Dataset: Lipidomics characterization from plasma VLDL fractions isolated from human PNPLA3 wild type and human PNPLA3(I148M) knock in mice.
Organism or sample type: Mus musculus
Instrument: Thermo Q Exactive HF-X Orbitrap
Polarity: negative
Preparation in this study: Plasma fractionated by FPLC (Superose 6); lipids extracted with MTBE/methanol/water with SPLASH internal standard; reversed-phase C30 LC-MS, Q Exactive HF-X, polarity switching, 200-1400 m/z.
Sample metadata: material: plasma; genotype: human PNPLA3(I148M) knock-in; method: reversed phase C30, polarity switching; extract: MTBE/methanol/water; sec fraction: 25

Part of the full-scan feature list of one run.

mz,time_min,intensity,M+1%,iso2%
249.042,18.04,6.0e5,-,-
666.606,18.14,7.8e5,38,-
734.594,18.14,3.4e5,49,-
248.962,18.17,3.3e6,-,-
248.962,18.23,3.3e6,-,-
249.049,18.27,6.2e5,-,-
248.904,18.29,7.3e5,-,-
859.693,18.30,1.7e6,55,16
248.900,18.30,7.6e5,-,-
346.872,18.33,3.9e5,-,-
346.872,18.42,3.1e5,-,-
1011.873,18.45,7.5e5,75,31
212.911,18.49,5.3e5,-,-
248.962,18.58,3.9e6,-,-
348.870,18.67,3.8e5,-,-
346.872,18.68,4.9e5,-,-
249.042,18.79,5.8e5,-,-
346.872,18.80,4.7e5,-,-
348.870,18.80,3.4e5,-,-
346.872,18.87,3.5e5,-,-
346.872,19.00,2.9e5,-,-
694.637,19.06,1.0e6,37,-
762.627,19.06,3.5e5,46,-
346.872,19.18,4.9e5,-,-
257.940,19.18,3.6e5,-,-
500.786,19.20,3.6e5,-,-
539.788,19.20,3.4e5,-,-
557.834,19.20,3.1e5,-,-
249.049,19.44,6.3e5,-,-
249.002,19.46,3.0e5,-,-
248.949,19.46,2.9e5,-,-
248.896,19.49,3.8e5,-,-
249.042,19.55,6.9e5,-,-
249.049,19.66,6.9e5,-,-
249.042,19.71,6.4e5,-,-
249.050,19.77,5.1e5,-,-
249.006,19.84,2.9e5,-,-
249.046,19.85,8.3e5,-,-
294.982,19.87,2.9e5,-,-
249.051,19.96,3.9e5,-,-
248.903,20.00,7.7e5,-,-
249.041,20.00,5.1e5,-,-
249.004,20.13,3.0e5,-,-
248.898,20.22,6.8e5,-,-
249.051,20.28,3.0e5,-,-
212.911,20.30,4.4e5,-,-
248.945,20.37,3.0e5,-,-
249.006,20.40,3.1e5,-,-
249.042,20.50,6.7e5,-,-
249.002,20.52,3.0e5,-,-
248.941,20.55,3.3e5,-,-
249.041,20.68,5.2e5,-,-
248.906,20.71,4.1e5,-,-
248.939,20.72,3.0e5,-,-
557.835,20.74,4.0e5,-,-
248.898,20.77,7.5e5,-,-
249.006,20.77,3.3e5,-,-
248.902,20.82,9.0e5,-,-
249.049,20.82,6.5e5,-,-
248.940,20.84,3.1e5,-,-
249.002,20.84,2.9e5,-,-
249.041,20.85,6.0e5,-,-
248.905,21.13,4.6e5,-,-
248.898,21.18,7.8e5,-,-
248.902,21.22,9.2e5,-,-
249.006,21.22,3.0e5,-,-
248.985,21.23,1.3e6,-,-
249.964,21.23,8.9e5,24,-
248.993,21.23,5.3e5,-,-
248.997,21.23,3.4e5,-,-
520.911,21.25,2.0e6,-,-
504.901,21.25,3.6e5,-,-
518.916,21.25,3.3e5,-,-
249.046,21.26,9.5e5,-,-
248.941,21.26,3.4e5,-,-
248.897,21.28,5.1e5,-,-
248.941,21.54,3.1e5,-,-
248.897,21.56,4.8e5,-,-
249.047,21.60,8.3e5,-,-
248.902,21.70,9.1e5,-,-
640.596,21.73,3.2e5,-,-
249.042,21.75,7.0e5,-,-
427.972,21.84,4.1e5,-,-
249.007,21.84,3.4e5,-,-
248.945,21.84,3.1e5,-,-
249.042,21.87,7.0e5,-,-
426.968,21.88,4.4e6,-,-
688.959,21.88,3.1e5,-,-
293.176,21.89,6.6e5,-,-
248.962,21.92,2.5e7,6,1
212.988,21.92,3.5e5,-,-
1028.871,21.92,3.0e5,30,-
343.124,21.94,5.2e5,-,-
353.955,21.94,4.9e5,-,-
425.401,21.94,4.0e5,-,-
399.960,21.94,3.4e5,-,-
310.931,21.94,3.3e5,-,-
623.599,21.94,3.0e5,-,-
357.103,21.95,3.3e7,11,2
315.093,21.95,6.9e6,10,3
329.108,21.95,5.6e6,11,3
286.066,21.95,3.9e6,8,-
343.088,21.95,2.5e6,12,-
312.043,21.95,2.5e6,-,-
316.948,21.95,2.1e6,7,-
289.116,21.95,2.0e6,13,-
265.071,21.95,1.6e6,11,36
275.100,21.95,1.2e6,-,-
452.923,21.95,9.4e5,-,-
263.985,21.95,9.1e5,-,-
247.105,21.95,7.3e5,-,-
251.092,21.95,7.0e5,-,-
244.055,21.95,4.8e5,-,-
299.098,21.95,4.3e5,-,-
369.103,21.95,3.9e5,-,-
607.605,21.95,3.8e5,32,-
378.919,21.95,3.3e5,-,-
264.934,21.95,3.3e5,-,-
649.652,21.95,3.2e5,35,-
579.573,21.95,3.2e5,55,-
346.998,21.95,3.2e5,-,-
355.087,21.95,3.1e5,-,-
523.511,21.95,3.0e5,42,-
565.557,21.95,3.0e5,38,-
280.090,21.95,3.0e5,-,-
745.612,21.97,2.6e6,53,-
729.617,21.97,1.9e6,-,-
383.080,21.97,1.5e6,11,-
281.084,21.97,1.1e6,-,-
249.045,21.97,9.6e5,-,-
371.119,21.97,9.1e5,13,-
331.973,21.97,8.1e5,-,-
306.920,21.97,5.7e5,-,-
372.114,21.97,4.6e5,-,-
272.051,21.97,4.3e5,-,-
621.620,21.97,4.3e5,48,-
238.932,21.97,4.0e5,-,-
635.636,21.97,3.7e5,-,-
374.907,21.97,3.7e5,-,-
287.099,21.97,3.6e5,-,-
651.631,21.97,3.5e5,59,-
701.585,21.97,3.4e5,42,-
483.443,21.97,3.3e5,-,-
593.589,21.97,3.1e5,42,-
226.966,21.97,3.1e5,-,-
679.663,21.97,2.9e5,54,-
248.897,21.98,7.6e5,-,-
502.904,22.02,3.1e5,-,-
248.901,22.04,8.6e5,-,-
249.002,22.04,3.6e5,-,-
248.940,22.05,3.9e5,-,-
426.968,22.16,4.3e6,11,5
509.494,22.29,4.2e5,-,-
635.636,22.29,3.7e5,45,-
1027.868,22.29,3.4e5,-,-
248.962,22.30,3.0e7,-,-
306.106,22.30,1.1e6,-,-
730.620,22.30,9.6e5,32,-
452.923,22.30,8.5e5,-,-
725.643,22.30,6.3e5,49,14
251.092,22.30,5.7e5,-,-
306.919,22.30,5.5e5,-,-
353.955,22.30,5.5e5,-,-
453.432,22.30,4.4e5,-,-
495.479,22.30,4.1e5,-,-
212.988,22.30,3.3e5,-,-
735.582,22.30,3.3e5,-,-
651.631,22.30,3.2e5,43,-
300.082,22.30,3.2e5,-,-
607.605,22.30,3.0e5,-,-
329.108,22.31,4.5e6,11,3
286.066,22.31,3.5e6,8,-
358.107,22.31,3.5e6,14,-
279.087,22.31,3.2e6,-,-
343.087,22.31,2.6e6,10,-
229.094,22.31,2.1e6,-,-
265.071,22.31,1.7e6,6,31
263.985,22.31,8.0e5,-,-
331.973,22.31,7.5e5,-,-
343.124,22.31,4.8e5,-,-
372.114,22.31,4.3e5,-,-
244.055,22.31,3.9e5,-,-
355.088,22.31,3.4e5,-,-
707.694,22.31,3.1e5,45,-
316.948,22.33,2.0e6,8,-
226.979,22.33,1.1e6,-,-
238.932,22.33,4.6e5,-,-
374.907,22.33,4.5e5,-,-
679.662,22.33,3.8e5,55,-
621.621,22.33,3.6e5,49,-
523.510,22.33,3.4e5,51,-
369.103,22.33,3.0e5,-,-
384.936,22.34,3.6e6,-,-
249.964,22.34,1.7e6,21,-
439.416,22.34,4.4e5,-,-
467.448,22.34,4.2e5,62,-
747.618,22.34,4.0e5,25,-
481.464,22.34,3.9e5,-,-
701.585,22.34,3.6e5,-,-
649.652,22.34,3.6e5,47,-
483.443,22.34,2.9e5,-,-
280.940,22.36,2.7e6,-,-
248.985,22.36,1.4e6,-,-
248.896,22.36,4.9e5,-,-
249.045,22.37,9.6e5,-,-
248.905,22.37,5.9e5,-,-
555.499,22.40,1.2e6,-,-
611.562,22.40,8.1e5,-,-
639.593,22.40,6.3e5,-,-
249.006,22.45,3.4e5,-,-
248.945,22.46,2.9e5,-,-
426.968,22.49,4.5e6,-,-
248.900,22.49,9.4e5,-,-
543.028,22.49,3.4e5,-,-
667.625,22.50,6.3e5,-,-
248.940,22.54,3.2e5,-,-
695.656,22.55,4.7e5,-,-
427.972,22.55,4.3e5,-,-
249.003,22.55,3.0e5,-,-
249.006,22.64,3.1e5,-,-
249.049,22.67,6.4e5,-,-
688.959,22.69,3.2e5,-,-
588.899,22.73,3.4e5,-,-
248.962,22.74,2.0e7,7,2
343.088,22.74,2.3e6,13,-
452.923,22.74,9.4e5,-,-
331.973,22.74,6.1e5,-,-
306.919,22.74,5.4e5,-,-
244.055,22.74,4.6e5,-,-
372.114,22.74,4.2e5,-,-
238.932,22.74,3.5e5,-,-
374.907,22.74,3.3e5,-,-
367.907,22.74,3.2e5,-,-
237.076,22.74,3.1e5,-,-
264.934,22.74,2.9e5,-,-
243.110,22.76,4.7e6,10,-
286.066,22.76,3.3e6,9,-
316.948,22.76,2.1e6,-,-
265.071,22.76,1.6e6,8,35
263.985,22.76,7.2e5,-,-
251.092,22.76,5.7e5,-,-
353.955,22.76,5.2e5,-,-
359.108,22.76,5.1e5,-,-
343.124,22.76,5.0e5,-,-
299.098,22.76,4.4e5,-,-
369.103,22.76,3.5e5,-,-
280.090,22.76,3.3e5,-,-
330.112,22.77,4.6e5,-,-
355.088,22.77,3.2e5,-,-
287.099,22.77,2.9e5,-,-
557.835,22.82,4.6e5,-,-
249.042,22.86,6.9e5,-,-
527.467,22.89,1.5e6,-,-
427.972,22.89,4.5e5,-,-
668.627,22.89,3.1e5,-,-
688.958,22.92,3.0e5,-,-
723.688,22.95,4.6e5,-,-
248.897,22.96,7.5e5,-,-
253.145,22.96,3.2e5,-,-
667.625,22.99,5.1e5,-,-
248.997,23.04,3.1e5,-,-
248.904,23.11,8.1e5,-,-
249.007,23.11,3.2e5,-,-
249.046,23.13,8.9e5,-,-
248.944,23.13,3.0e5,-,-
485.421,23.16,3.6e5,-,-
499.436,23.17,1.0e6,-,-
751.718,23.19,3.0e5,-,-
513.452,23.23,3.9e5,-,-
584.533,23.26,5.3e5,-,-
248.898,23.32,7.5e5,-,-
248.901,23.35,8.3e5,-,-
516.919,23.37,3.0e5,-,-
249.042,23.38,6.8e5,-,-
248.905,23.46,4.8e5,-,-
612.565,23.51,3.6e5,-,-
249.006,23.51,3.1e5,-,-
249.050,23.63,6.7e5,-,-
556.502,23.78,5.5e5,-,-
248.901,23.79,8.7e5,-,-
249.002,23.82,3.1e5,-,-
248.942,23.82,3.0e5,-,-
500.439,23.86,4.2e5,-,-
249.042,23.97,6.6e5,-,-
248.949,23.97,3.4e5,-,-
583.530,24.02,9.5e5,-,-
249.006,24.02,3.7e5,-,-
248.904,24.05,6.7e5,-,-
248.898,24.14,6.8e5,-,-
248.943,24.14,3.3e5,-,-
249.050,24.20,5.6e5,-,-
249.042,24.21,6.7e5,-,-
249.002,24.30,3.2e5,-,-
248.901,24.33,8.2e5,-,-
248.905,24.45,7.0e5,-,-
248.898,24.55,7.4e5,-,-
249.049,24.66,7.1e5,-,-
248.949,24.66,3.0e5,-,-
541.484,24.71,4.1e5,-,-
249.006,24.72,3.3e5,-,-
248.905,24.75,6.2e5,-,-
528.470,24.81,6.8e5,-,-
230.047,24.83,6.5e5,-,-
797.604,24.83,3.0e5,-,-
426.968,24.85,5.8e6,-,-
248.901,24.85,9.2e5,-,-
257.940,24.85,4.1e5,-,-
543.028,24.85,3.7e5,-,-
230.986,24.85,3.6e5,-,-
813.599,24.90,3.1e5,-,-
248.945,24.96,3.3e5,-,-
249.046,25.00,8.9e5,-,-
248.897,25.00,6.8e5,-,-
249.042,25.06,6.5e5,-,-
248.904,25.07,6.6e5,-,-
229.044,25.16,8.2e6,-,-
248.900,25.16,9.3e5,-,-
287.099,25.32,3.1e5,-,-
329.108,25.33,9.5e6,10,2
299.098,25.33,8.5e5,-,-
367.135,25.33,5.8e5,10,-
201.099,25.33,4.2e5,-,-
231.110,25.33,4.0e5,-,-
656.886,25.33,3.0e5,-,-
215.115,25.35,4.7e6,10,-
261.121,25.35,3.2e6,10,-
316.948,25.35,2.5e6,7,-
452.924,25.35,8.0e5,-,-
588.899,25.35,5.0e5,-,-
415.157,25.35,3.3e5,-,-
427.156,25.36,9.2e5,14,-
329.158,25.36,7.7e5,14,-
343.174,25.36,7.1e5,-,-
389.180,25.36,5.7e5,17,-
313.163,25.36,4.4e5,-,-
227.028,25.36,4.1e5,-,-
359.169,25.36,4.0e5,-,-
310.931,25.36,3.8e5,-,-
386.130,25.36,3.7e5,-,-
375.164,25.36,3.3e5,-,-
378.919,25.36,3.2e5,-,-
299.919,25.36,3.1e5,-,-
443.152,25.36,3.0e5,-,-
362.942,25.38,4.7e5,16,-
457.167,25.39,7.5e5,18,-
294.954,25.39,6.3e5,11,18
226.966,25.41,1.4e6,9,12
242.944,25.41,8.5e5,-,-
362.876,25.41,3.6e5,32,-
254.991,25.42,5.5e5,-,-
249.049,25.44,4.0e5,-,-
257.939,25.48,4.7e5,-,-
471.944,25.48,3.6e5,-,-
248.902,25.50,4.9e5,-,-
231.932,25.51,3.2e6,-,-
557.834,25.51,6.1e5,20,-
235.926,25.53,1.1e7,4,2
225.897,25.53,1.8e6,-,-
352.854,25.53,1.7e6,9,-
500.785,25.53,1.0e6,-,-
348.860,25.53,7.8e5,-,-
233.931,25.53,7.8e5,-,-
239.950,25.53,7.0e5,-,-
215.868,25.53,6.8e5,-,-
498.785,25.53,6.5e5,-,-
469.782,25.53,6.2e5,-,-
227.894,25.53,5.9e5,-,-
207.931,25.53,5.6e5,-,-
317.966,25.53,4.8e5,-,-
217.865,25.53,4.6e5,-,-
303.914,25.53,4.6e5,-,-
660.710,25.53,4.1e5,21,-
502.780,25.53,3.7e5,-,-
511.793,25.53,3.4e5,-,-
250.981,25.53,3.3e5,-,-
232.931,25.53,3.3e5,-,-
539.788,25.53,3.1e5,-,-
390.871,25.53,3.0e5,19,-
304.914,25.78,4.4e5,-,-
225.897,25.81,5.7e5,-,-
248.902,26.13,2.9e5,-,-
248.961,26.31,1.1e6,-,-
248.962,26.42,1.2e6,-,-
248.962,27.28,1.1e6,-,-
248.902,27.54,2.9e5,-,-
249.045,27.72,3.0e5,-,-
248.902,28.17,3.6e5,-,-
249.046,28.42,3.7e5,-,-
248.897,28.69,3.2e5,-,-
248.905,28.78,3.0e5,-,-
